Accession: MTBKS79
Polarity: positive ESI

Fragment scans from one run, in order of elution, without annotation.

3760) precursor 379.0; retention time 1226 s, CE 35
mz,intensity
311.0,100
310.0,31

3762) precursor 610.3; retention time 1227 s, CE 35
mz,intensity
397.2,100
448.2,99
398.2,33
449.3,33
577.3,20
195.1,17
436.1,14
365.2,12
368.2,11
578.3,10

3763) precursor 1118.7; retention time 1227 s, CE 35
mz,intensity
955.7,100
893.0,85
667.4,41

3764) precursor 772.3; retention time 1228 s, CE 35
mz,intensity
559.3,100
699.5,81
753.6,69
507.5,56
326.7,46
448.4,37
740.5,37
721.9,28
338.3,23
350.4,22

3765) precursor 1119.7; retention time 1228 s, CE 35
mz,intensity
1048.8,100
903.1,79
1035.4,48
707.6,37
769.1,24
1068.5,21
799.8,16

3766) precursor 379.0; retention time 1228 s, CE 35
mz,intensity
310.9,100
310.0,31

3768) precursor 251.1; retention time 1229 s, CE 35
mz,intensity
130.1,100
86.2,3

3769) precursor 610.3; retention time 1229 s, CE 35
mz,intensity
397.3,100
448.2,97
398.3,26
449.3,25
577.3,24
195.1,15
436.2,14
368.1,12
365.2,10
578.3,8

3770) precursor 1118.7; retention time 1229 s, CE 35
mz,intensity
872.3,100
388.2,73
990.6,52
533.5,51
640.0,32
666.8,10

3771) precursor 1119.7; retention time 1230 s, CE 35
mz,intensity
879.5,100
944.5,23
1091.8,14
668.5,10
1101.0,9
810.1,9
670.3,8

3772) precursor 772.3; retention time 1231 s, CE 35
mz,intensity
754.0,100
559.4,56
751.4,51
560.4,37
572.5,36
660.4,31
593.3,27
566.5,26
527.4,16
354.7,16

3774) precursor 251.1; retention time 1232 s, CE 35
mz,intensity
130.1,100

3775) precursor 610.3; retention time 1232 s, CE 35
mz,intensity
397.2,100
448.2,98
398.2,28
449.2,26
577.3,22
195.1,16
436.2,15
365.2,14
368.2,11
578.3,9

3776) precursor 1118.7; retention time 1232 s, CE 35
mz,intensity
1086.7,100
1076.0,61
686.4,47
694.0,43
1101.3,30
1046.2,28
602.7,24
606.0,24
1020.7,19
937.2,17

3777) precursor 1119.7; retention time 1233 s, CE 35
mz,intensity
912.7,100
1068.9,99
938.8,69
918.6,60
941.3,51
727.0,45
668.1,32
963.1,32
950.6,17
1091.7,14

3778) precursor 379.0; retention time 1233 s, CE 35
mz,intensity
310.9,100
309.9,31

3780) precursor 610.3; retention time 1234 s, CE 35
mz,intensity
448.2,100
397.2,96
398.2,29
449.2,29
577.3,21
436.1,16
195.2,16
368.3,12
365.2,11
578.3,9

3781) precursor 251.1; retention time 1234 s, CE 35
mz,intensity
130.2,100
233.2,23
86.2,21
235.0,18
205.0,9
227.9,7
210.1,6
195.1,5
223.1,5
208.5,4

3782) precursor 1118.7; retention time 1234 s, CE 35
mz,intensity
1087.3,100
1020.8,85
486.6,76

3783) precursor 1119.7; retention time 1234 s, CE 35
mz,intensity
929.5,100
803.6,53
566.2,37
812.4,24
485.6,20
703.4,20
909.0,16

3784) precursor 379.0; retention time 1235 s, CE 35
mz,intensity
311.0,100
310.1,43

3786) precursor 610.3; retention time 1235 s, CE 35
mz,intensity
397.2,100
448.2,98
398.3,29
449.3,24
577.3,22
436.1,16
195.1,15
365.2,12
368.2,11
578.4,10

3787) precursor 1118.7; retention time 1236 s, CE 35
mz,intensity
1091.8,100
800.9,88
766.3,52
600.1,49
844.7,41
1056.6,30

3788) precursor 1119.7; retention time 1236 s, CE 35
mz,intensity
663.3,100
558.9,52
1101.4,46
1092.7,19

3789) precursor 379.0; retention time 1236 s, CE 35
mz,intensity
311.0,100
310.1,41

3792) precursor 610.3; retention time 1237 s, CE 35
mz,intensity
397.3,100
448.2,97
398.3,25
577.3,24
449.2,24
195.2,14
436.2,12
365.3,11
368.2,11
578.3,9

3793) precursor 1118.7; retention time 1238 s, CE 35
mz,intensity
1100.2,100
845.5,49
460.6,45
673.5,23

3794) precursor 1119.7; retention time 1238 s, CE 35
mz,intensity
1016.3,100
957.1,91
836.6,91
794.5,55
895.6,41
481.8,29
1018.0,26
1101.3,23
669.0,20
971.6,15

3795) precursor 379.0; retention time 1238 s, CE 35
mz,intensity
311.0,100
310.1,41

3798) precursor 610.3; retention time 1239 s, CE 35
mz,intensity
397.2,100
448.2,98
449.2,32
398.2,31
577.3,25
195.1,15
436.2,15
578.3,13
365.1,13
368.2,11

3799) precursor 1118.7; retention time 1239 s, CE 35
mz,intensity
1086.8,100
891.2,56
995.4,49
615.3,36
1071.5,34
1082.1,14
894.0,12
836.3,12
956.3,7
1074.6,4

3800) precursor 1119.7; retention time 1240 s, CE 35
mz,intensity
961.7,100
1102.0,100
987.0,78
513.4,75
1063.7,71
779.4,69
1089.5,60
630.3,60
668.3,56
766.9,55

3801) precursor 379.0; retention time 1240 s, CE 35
mz,intensity
311.0,100
310.0,32

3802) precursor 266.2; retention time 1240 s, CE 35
mz,intensity
237.9,100
249.0,66
248.0,55
202.0,55
250.9,31
166.1,17
174.2,9
230.2,8
250.0,7
167.1,6

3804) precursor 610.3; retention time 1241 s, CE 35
mz,intensity
448.3,100
397.2,96
398.2,28
577.3,23
449.3,23
436.1,15
195.1,13
368.2,11
365.2,10
578.3,9

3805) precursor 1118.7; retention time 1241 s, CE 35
mz,intensity
818.3,100
1040.1,84
368.9,50

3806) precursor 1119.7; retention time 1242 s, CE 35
mz,intensity
1090.1,100
821.5,83
1086.9,66
1053.4,33
958.6,31
500.8,28
896.2,26
587.1,22
835.5,21
558.7,16

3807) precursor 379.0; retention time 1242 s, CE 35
mz,intensity
311.0,100
310.0,30

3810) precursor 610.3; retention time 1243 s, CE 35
mz,intensity
397.2,100
448.2,95
398.3,25
577.3,25
449.3,22
195.1,14
436.2,13
365.2,12
368.2,11
578.3,7

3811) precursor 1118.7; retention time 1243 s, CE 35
mz,intensity
894.3,100
1080.7,74
1101.2,49
588.6,37
399.3,37
877.8,33
1060.4,22
475.8,18
595.9,17
662.4,15

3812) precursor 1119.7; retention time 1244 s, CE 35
mz,intensity
1007.3,100
719.8,83
1073.6,79
726.2,64
893.4,64
802.2,33
384.1,23
895.0,19
884.8,15

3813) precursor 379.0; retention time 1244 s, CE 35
mz,intensity
311.0,100
310.0,31

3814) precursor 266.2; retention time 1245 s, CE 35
mz,intensity
238.0,100
202.0,60
248.0,41
251.0,38
249.1,33
166.1,16
167.1,7
250.1,7
188.2,7
173.9,5

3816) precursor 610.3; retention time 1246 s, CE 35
mz,intensity
448.2,100
397.2,100
398.2,29
449.2,27
577.2,20
436.1,14
195.1,13
365.3,11
368.2,10
578.3,8

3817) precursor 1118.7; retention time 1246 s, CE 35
mz,intensity
894.2,100
985.8,64
827.0,55
578.5,55
667.5,30
1002.1,12

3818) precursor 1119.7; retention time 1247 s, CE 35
mz,intensity
997.2,100
633.0,100
1101.0,60
1031.4,54
486.4,37
895.7,36
794.1,32
607.4,32
1055.5,28
1033.7,28

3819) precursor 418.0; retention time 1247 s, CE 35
mz,intensity
339.1,100
288.9,14

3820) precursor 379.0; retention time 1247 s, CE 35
mz,intensity
310.9,100
310.0,32

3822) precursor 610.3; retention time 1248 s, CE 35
mz,intensity
448.2,100
397.3,99
398.3,31
449.2,31
577.3,23
195.1,14
436.2,13
365.2,13
578.3,10
368.2,10

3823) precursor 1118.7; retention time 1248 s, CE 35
mz,intensity
1096.2,100
1100.5,81
392.3,56
792.5,37
408.2,36
894.1,24
668.0,24
937.1,21
478.1,15
862.6,15

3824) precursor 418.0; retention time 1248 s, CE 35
mz,intensity
339.1,100
289.0,12

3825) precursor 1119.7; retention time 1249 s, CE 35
mz,intensity
1089.6,100
755.4,72
736.2,41
895.2,37
389.5,31
662.6,24
823.9,24
454.1,15
750.9,10

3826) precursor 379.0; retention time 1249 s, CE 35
mz,intensity
311.0,100
310.0,30

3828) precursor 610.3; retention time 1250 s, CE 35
mz,intensity
397.3,100
448.2,91
449.2,25
398.2,24
577.3,23
195.0,15
436.2,14
368.2,12
365.2,11
578.3,9

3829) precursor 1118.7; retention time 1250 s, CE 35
mz,intensity
1091.8,100
998.7,55
956.2,54
620.5,50
600.4,24
543.6,14
809.6,12
988.3,10

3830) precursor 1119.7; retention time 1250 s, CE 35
mz,intensity
894.3,100
863.9,99
589.1,75
1018.4,67
1046.4,46
870.5,39
1101.4,36
1057.8,30
1008.2,18

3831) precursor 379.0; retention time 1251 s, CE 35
mz,intensity
310.9,100
310.0,31

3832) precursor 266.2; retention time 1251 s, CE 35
mz,intensity
238.0,100
202.0,53
251.0,20
166.1,15
250.2,9
249.0,8
167.0,7
174.1,7
248.1,4
239.0,3

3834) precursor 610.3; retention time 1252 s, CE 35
mz,intensity
448.2,100
397.2,99
449.2,28
398.2,26
577.3,23
195.1,15
436.2,13
578.3,12
365.2,11
368.2,9

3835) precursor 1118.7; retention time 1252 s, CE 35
mz,intensity
603.4,100
1088.5,75
1080.2,63
1048.9,53
1059.5,41
890.7,10

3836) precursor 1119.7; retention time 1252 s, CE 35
mz,intensity
761.0,100
762.9,97
498.2,43
735.6,26
715.1,22
1060.4,21
613.1,15
981.4,13

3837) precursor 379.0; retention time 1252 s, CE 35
mz,intensity
311.1,100
310.0,30

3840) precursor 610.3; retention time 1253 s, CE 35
mz,intensity
397.2,100
448.2,98
398.2,25
577.3,23
449.2,22
195.2,16
436.1,14
365.3,13
368.2,11
578.3,8

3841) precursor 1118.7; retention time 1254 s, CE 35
mz,intensity
1093.3,100
562.5,36
668.3,33
680.2,9

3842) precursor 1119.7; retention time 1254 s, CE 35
mz,intensity
908.8,100
1075.7,49
781.3,44
991.2,32
666.4,29
671.2,28
1003.2,28
968.4,22
895.2,15
939.2,13

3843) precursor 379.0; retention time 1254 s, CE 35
mz,intensity
311.0,100
310.0,30

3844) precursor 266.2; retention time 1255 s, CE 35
mz,intensity
238.1,100
202.0,48
251.0,13
249.2,11
250.2,9
248.2,9
166.1,5
167.1,5
174.1,4
203.2,3

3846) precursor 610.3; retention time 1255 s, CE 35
mz,intensity
448.2,100
397.2,90
398.2,26
449.3,26
577.3,22
195.1,15
436.1,15
365.2,12
368.3,10
578.3,9

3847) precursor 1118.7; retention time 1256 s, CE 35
mz,intensity
1086.6,100
1100.1,70
781.4,60
793.6,46
1059.0,44
1070.1,42
662.1,42

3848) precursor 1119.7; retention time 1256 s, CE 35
mz,intensity
1092.1,100
1087.5,83
957.3,72
834.9,42
654.2,41
376.7,34
823.3,26
563.0,24
1090.6,24
1020.0,22

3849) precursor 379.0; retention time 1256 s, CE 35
mz,intensity
310.9,100
309.9,30

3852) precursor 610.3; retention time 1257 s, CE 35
mz,intensity
397.2,100
448.2,98
449.2,25
398.3,25
577.3,23
436.1,15
195.2,14
365.3,12
578.4,8
368.3,8

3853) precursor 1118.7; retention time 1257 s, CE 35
mz,intensity
1091.7,100
1106.6,50
915.0,41
966.5,39
1100.9,38
1006.0,17

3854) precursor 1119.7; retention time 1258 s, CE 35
mz,intensity
1021.7,100
912.1,78
713.4,42
925.5,42
619.6,39
747.4,38
665.2,38
755.8,35
806.4,34
749.1,32

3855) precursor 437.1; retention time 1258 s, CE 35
mz,intensity
308.1,100

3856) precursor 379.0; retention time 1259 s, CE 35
mz,intensity
311.0,100
310.0,30

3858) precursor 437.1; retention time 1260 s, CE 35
mz,intensity
308.1,100

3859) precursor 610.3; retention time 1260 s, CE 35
mz,intensity
397.2,100
448.2,95
398.2,24
577.3,23
449.2,23
195.1,16
436.1,15
365.2,12
368.2,10
578.3,7

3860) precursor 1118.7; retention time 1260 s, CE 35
mz,intensity
953.5,100
1057.1,37
986.7,32
584.2,29
781.4,28
650.3,25
972.4,13
1060.8,5

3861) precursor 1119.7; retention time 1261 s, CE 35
mz,intensity
925.3,100
705.7,60
1101.3,59
829.5,48
485.4,46

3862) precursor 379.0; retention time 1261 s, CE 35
mz,intensity
311.0,100
310.0,33

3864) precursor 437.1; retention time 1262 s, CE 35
mz,intensity
308.1,100

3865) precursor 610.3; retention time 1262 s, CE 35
mz,intensity
448.2,100
397.3,99
398.2,29
449.2,24
577.3,23
195.1,15
436.1,15
365.2,12
368.2,10
578.3,9

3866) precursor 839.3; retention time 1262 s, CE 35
mz,intensity
369.1,100
471.0,98
309.0,25
351.1,12
291.1,10
625.2,4
453.1,3
708.0,3
821.2,3
514.9,2

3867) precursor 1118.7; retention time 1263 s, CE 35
mz,intensity
894.2,100
545.2,91
664.3,82
850.3,67
951.2,63
1090.4,60
776.3,58
1100.5,57
690.2,25

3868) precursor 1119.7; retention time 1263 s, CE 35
mz,intensity
1075.5,100
1101.6,92
953.7,88
1092.0,58
641.8,51
999.0,23

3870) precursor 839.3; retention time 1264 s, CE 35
mz,intensity
369.1,100
471.1,96
309.2,26
351.0,10
291.3,9
676.8,6
625.3,5
308.5,4
452.9,4
290.6,3

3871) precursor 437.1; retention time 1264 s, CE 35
mz,intensity
308.1,100

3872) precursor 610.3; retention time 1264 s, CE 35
mz,intensity
397.3,100
448.2,96
577.3,24
449.3,22
398.3,21
436.2,13
195.2,13
365.2,11
368.3,10
578.3,8

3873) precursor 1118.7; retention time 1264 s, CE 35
mz,intensity
894.5,100
938.3,93
893.2,91
861.1,82
892.2,82
793.9,79
649.5,79
877.2,74
908.9,72
1069.0,67

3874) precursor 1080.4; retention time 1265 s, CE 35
mz,intensity
987.0,100
948.7,48
1020.0,43
1052.7,32
835.6,31
960.6,29
994.6,24
864.3,21
965.6,12
1051.3,11

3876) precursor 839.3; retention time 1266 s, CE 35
mz,intensity
369.0,100
471.1,58
309.2,21
291.1,9
351.1,9
765.0,4
333.1,4
708.3,3
813.8,2
625.4,2

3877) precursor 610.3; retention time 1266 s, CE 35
mz,intensity
397.2,100
448.3,98
398.3,27
449.3,26
577.3,22
195.1,15
436.2,13
365.2,12
368.2,11
578.3,9

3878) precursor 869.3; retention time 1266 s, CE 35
mz,intensity
369.1,100
339.1,53
500.9,48
707.2,20
530.9,16
368.5,14
321.1,8
351.1,7
670.8,3
299.3,2

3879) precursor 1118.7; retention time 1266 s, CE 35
mz,intensity
893.8,100
894.4,51
1078.0,45
892.4,41
1076.1,23
1008.6,17
995.2,17
800.3,16
945.6,8

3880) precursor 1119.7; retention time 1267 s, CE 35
mz,intensity
1084.2,100
895.0,41
1091.8,35
731.4,34
1101.3,31
869.7,27
1084.9,23
398.3,22
1037.9,21
987.0,20

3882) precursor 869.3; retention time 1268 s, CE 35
mz,intensity
369.1,100
501.0,50
339.1,42
351.0,11
321.0,9
851.6,7
706.9,6
500.3,4
793.7,4
531.2,3

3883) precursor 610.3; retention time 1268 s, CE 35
mz,intensity
397.2,100
448.2,96
449.3,35
398.4,35
577.3,23
436.2,17
195.2,15
578.3,12
368.2,12
365.3,10

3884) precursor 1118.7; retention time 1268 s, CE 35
mz,intensity
894.1,100
892.8,17
681.0,8
862.3,5

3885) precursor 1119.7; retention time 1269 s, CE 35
mz,intensity
896.6,100
957.4,80
908.6,57
442.8,46
520.4,34
810.4,34
895.6,19
